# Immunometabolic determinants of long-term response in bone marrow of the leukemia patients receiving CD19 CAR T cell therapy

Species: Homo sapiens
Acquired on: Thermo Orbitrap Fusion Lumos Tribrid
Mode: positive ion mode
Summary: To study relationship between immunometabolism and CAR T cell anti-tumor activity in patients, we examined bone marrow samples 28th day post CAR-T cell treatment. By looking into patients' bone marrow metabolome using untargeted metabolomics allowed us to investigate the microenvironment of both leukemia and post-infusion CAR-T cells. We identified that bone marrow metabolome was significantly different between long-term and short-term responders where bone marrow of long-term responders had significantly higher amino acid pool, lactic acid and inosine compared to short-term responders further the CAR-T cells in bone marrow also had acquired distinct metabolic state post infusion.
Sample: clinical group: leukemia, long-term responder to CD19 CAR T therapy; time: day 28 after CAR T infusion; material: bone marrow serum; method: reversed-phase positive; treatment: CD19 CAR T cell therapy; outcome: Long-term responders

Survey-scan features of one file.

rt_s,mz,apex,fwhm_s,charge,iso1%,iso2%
485,1087.686,4.4e6,4,-,-,-
485,1015.877,4.4e6,3,-,-,-
485,1162.130,3.4e6,4,-,-,-
485,1016.115,3.4e6,4,-,-,-
485,1097.315,3.0e6,4,-,-,-
485,966.220,2.9e6,5,-,-,-
485,1161.863,2.7e6,5,3,128,-
486,1078.994,5.5e6,4,-,-,-
487,1024.233,3.0e6,5,-,-,-
488,190.993,1.5e6,27,-,-,-
488,1170.399,1.9e6,3,-,-,-
488,195.138,1.3e6,3,-,-,-
489,1160.796,1.9e6,5,-,-,-
489,162.998,1.3e6,24,-,-,-
489,759.288,9.9e5,5,-,-,-
489,145.035,8.0e5,28,-,-,-
490,139.075,3.8e6,6,-,-,-
490,1242.712,1.6e6,7,-,-,-
492,1102.186,1.1e6,6,-,-,-
492,334.186,9.9e5,12,-,-,-
492,244.191,5.0e6,2,-,-,-
492,266.173,3.4e6,2,-,-,-
492,1337.535,1.3e6,5,-,-,-
492,352.056,1.2e6,6,-,-,-
493,113.964,1.5e6,113,-,-,-
494,309.068,1.4e6,3,-,-,-
494,1254.000,1.0e6,4,-,-,-
495,626.354,5.1e6,3,1,38,-
495,643.381,4.5e6,3,1,50,-
495,357.279,4.1e6,4,1,24,-
495,648.336,1.9e6,2,-,-,-
495,586.359,1.9e6,3,-,-,-
495,608.344,1.9e6,3,-,-,-
495,226.583,1.5e6,2,-,-,-
495,464.283,2.2e6,5,-,-,-
495,693.363,9.5e5,4,-,-,-
496,315.134,1.5e6,3,-,-,-
496,1243.567,7.9e5,4,-,-,-
496,236.184,7.4e5,39,-,-,-
496,662.469,1.0e6,7,-,-,-
496,618.442,1.0e6,6,-,-,-
496,125.986,9.7e5,25,-,-,-
496,574.416,7.8e5,3,-,-,-
497,354.097,2.5e6,2,-,-,-
497,706.495,1.0e6,6,1,56,-
497,750.521,1.0e6,5,-,-,-
497,966.610,1.0e6,6,-,-,-
497,794.548,7.4e5,4,-,-,-
498,214.180,1.5e6,5,-,-,-
498,284.961,1.4e6,2,-,-,-
498,286.958,1.3e6,2,-,-,-
498,1233.422,1.1e6,5,-,-,-
499,448.306,4.3e6,2,-,-,-
499,488.298,2.5e6,2,-,-,-
499,1242.784,9.3e5,4,-,-,-
499,200.237,1.3e6,2,-,-,-
499,966.499,9.7e5,4,-,-,-
500,342.264,4.9e6,2,-,-,-
500,339.268,4.3e6,2,1,25,-
500,472.303,3.5e6,2,-,-,-
500,126.136,8.3e5,108,-,-,-
500,1337.995,7.2e5,3,-,-,-
500,979.592,1.3e6,2,-,-,-
500,525.330,9.8e5,5,-,-,-
501,230.248,3.0e6,2,-,-,-
501,1449.659,1.1e6,4,-,-,-
501,293.073,2.5e6,2,-,-,-
501,469.105,2.3e6,2,-,-,-
502,223.097,4.5e6,2,-,-,-
503,530.278,2.4e6,5,1,30,-
503,773.303,2.3e6,5,1,44,-
503,456.332,4.1e6,2,-,-,-
503,290.269,2.7e6,3,-,-,-
503,627.224,1.1e6,5,-,-,-
503,302.197,9.1e5,6,-,-,-
503,1242.422,8.0e5,8,-,-,-
504,186.956,1.6e6,32,-,-,-
505,347.222,1.6e6,3,-,-,-
505,315.134,1.5e6,2,-,-,-
505,558.291,1.0e6,3,-,-,-
505,261.110,1.1e6,2,-,-,-
506,1159.462,9.8e5,7,-,-,-
508,501.351,8.1e5,5,-,-,-
509,773.303,1.8e6,7,1,51,-
509,295.170,7.6e5,23,-,-,-
509,545.377,7.3e5,6,-,-,-
509,479.337,8.2e5,6,2,57,-
509,629.389,7.3e5,3,-,-,-
510,601.266,2.0e6,2,-,-,-
510,214.253,1.5e6,3,-,-,-
510,764.536,9.4e5,6,-,-,-
510,808.562,8.1e5,6,-,-,-
511,368.279,5.4e6,2,-,-,-
511,605.237,1.3e6,2,-,-,-
511,720.510,8.6e5,6,-,-,-
511,678.780,7.5e5,2,-,-,-
512,356.280,2.1e6,2,-,-,-
512,199.169,7.2e5,28,-,-,-
513,523.359,4.9e6,56,-,-,-
513,239.183,1.2e6,43,-,-,-
513,458.348,3.9e6,2,-,-,-
513,257.193,3.5e6,44,1,15,-
513,313.155,2.4e6,3,-,-,-
514,344.280,5.5e6,2,-,-,-
514,772.448,1.7e6,3,1,34,-
514,1018.500,1.4e6,8,1,65,30
514,1060.052,1.6e6,5,1,53,-
514,464.283,1.4e6,9,-,-,-
514,1081.531,1.3e6,7,1,78,-
514,881.625,1.0e6,6,1,63,-
514,547.305,9.2e5,7,-,-,-
514,565.180,7.5e5,5,-,-,-
515,627.225,5.0e6,6,-,-,-
515,449.338,4.8e6,7,1,29,-
515,1076.576,3.5e6,6,1,73,22
515,629.222,3.1e6,5,1,31,-
515,467.212,2.1e6,6,1,29,-
515,609.252,2.0e6,6,1,27,-
515,450.322,1.3e6,7,-,-,-
515,568.226,1.3e6,5,1,36,-
515,471.219,1.3e6,6,-,-,-
515,530.278,1.1e6,7,-,-,-
515,625.224,8.6e5,5,-,-,-
515,472.217,8.2e5,7,-,-,-
516,628.224,4.3e6,6,-,-,-
516,321.258,3.0e6,7,1,26,-
516,470.220,1.7e6,6,-,-,-
516,1017.500,1.2e6,6,-,-,-
516,610.213,9.5e5,9,1,63,-
516,278.139,9.0e5,3,-,-,-
516,133.101,7.7e5,9,-,-,-
516,421.149,3.1e6,5,1,24,-
516,1000.458,7.6e5,3,1,57,-
517,488.213,3.8e6,5,1,23,-
517,435.165,2.5e6,3,-,-,-
517,493.168,2.3e6,5,-,-,-
518,454.293,5.9e6,8,1,29,-
518,810.410,2.5e6,3,1,48,-
518,769.362,2.4e6,3,1,62,-
518,867.328,2.4e6,3,1,76,-
518,614.182,2.2e6,2,-,-,-
518,768.362,2.0e6,3,-,-,-
518,380.055,1.6e6,2,-,-,-
518,848.356,1.4e6,2,-,-,-
518,866.329,1.3e6,2,-,-,-
518,827.436,1.1e6,3,-,-,-
518,376.084,1.1e6,2,-,-,-
518,201.073,1.1e6,2,-,-,-
518,832.389,1.0e6,3,-,-,-
518,765.354,9.2e5,3,-,-,-
518,374.305,7.7e5,4,-,-,-
518,119.085,7.5e5,10,-,-,-
518,766.359,7.4e5,2,-,-,-
518,235.133,2.4e6,3,-,-,-
518,380.081,2.1e6,3,-,-,-
518,371.185,8.3e5,4,-,-,-
518,618.424,8.2e5,3,2,59,-
518,544.338,7.6e5,7,-,-,-
519,211.169,1.0e6,5,-,-,-
519,429.248,9.9e5,2,-,-,-
519,574.397,7.5e5,3,-,-,-
520,250.178,1.8e6,4,-,-,-
520,178.289,1.2e6,9,-,-,-
520,175.148,8.6e5,6,-,-,-
520,279.093,1.7e6,2,-,-,-
520,552.385,1.1e6,5,2,62,-
520,498.346,7.2e5,50,-,-,-
521,633.255,1.3e6,3,-,-,-
521,269.211,9.3e5,5,-,-,-
521,530.390,8.1e5,7,-,-,-
522,464.333,8.5e5,7,2,40,-
523,394.295,8.4e5,2,-,-,-
524,223.064,3.2e6,3,-,-,-
524,398.312,8.8e5,9,-,-,-
524,442.338,8.8e5,8,-,-,-
525,255.159,2.3e6,2,-,-,-
525,357.279,1.7e6,2,-,-,-
525,486.364,8.8e5,8,-,-,-
526,583.255,1.9e6,3,-,-,-
526,561.378,1.4e6,4,1,38,-
526,346.222,8.4e5,10,-,-,-
526,225.149,7.6e5,3,-,-,-
527,772.447,2.8e6,4,1,41,-
527,669.458,7.2e5,5,2,70,-
528,647.445,7.6e5,6,2,58,-
529,581.406,8.3e5,6,-,-,-
529,343.295,7.6e5,2,-,-,-
530,472.303,2.5e6,2,1,29,-
530,506.241,2.0e6,2,-,-,-
530,507.240,2.0e6,2,1,50,-
530,444.223,1.9e6,3,-,-,-
530,339.268,1.7e6,3,-,-,-
530,397.310,1.5e6,3,-,-,-
530,467.348,1.2e6,2,-,-,-
531,163.039,5.8e6,2,-,-,-
531,345.131,4.7e6,2,1,19,-
531,323.149,2.4e6,2,-,-,-
531,172.170,1.5e6,3,-,-,-
531,370.295,1.0e6,2,-,-,-
531,178.287,9.6e5,3,-,-,-
